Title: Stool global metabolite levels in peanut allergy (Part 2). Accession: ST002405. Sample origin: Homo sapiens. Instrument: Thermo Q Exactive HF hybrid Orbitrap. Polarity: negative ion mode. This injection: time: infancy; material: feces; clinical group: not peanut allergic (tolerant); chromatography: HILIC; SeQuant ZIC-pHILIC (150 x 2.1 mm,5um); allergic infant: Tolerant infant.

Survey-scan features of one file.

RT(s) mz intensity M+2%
438 134.065 4.4e4 -
438 77.944 3.4e4 -
440 165.022 1.9e5 -
440 204.087 1.8e5 -
440 103.039 1.3e5 -
440 71.013 1.3e5 -
440 293.088 1.1e5 -
440 439.019 1.0e5 -
440 688.184 8.9e4 -
440 343.086 8.6e4 -
440 244.130 6.2e4 -
440 297.244 5.7e4 -
440 340.463 5.5e4 -
440 337.733 5.2e4 -
440 365.090 2.9e4 -
442 88.039 8.5e4 -
442 339.320 7.4e4 -
442 115.039 5.9e4 -
442 108.021 5.3e4 -
442 112.039 4.9e4 -
442 131.070 4.9e4 -
442 703.140 4.7e4 -
442 100.039 4.6e4 -
443 115.075 1.8e5 -
443 151.072 1.4e5 -
443 117.055 9.8e4 -
443 95.979 9.2e4 -
443 80.011 8.2e4 -
443 149.081 6.5e4 -
443 126.016 4.9e4 -
443 122.032 4.5e4 -
444 74.990 6.1e4 -
444 123.901 6.0e4 -
444 129.091 5.8e4 -
444 186.113 5.6e4 -
444 98.966 4.4e4 -
444 102.055 4.3e4 -
444 343.103 2.9e4 -
446 337.617 1.9e5 -
446 340.580 1.9e5 -
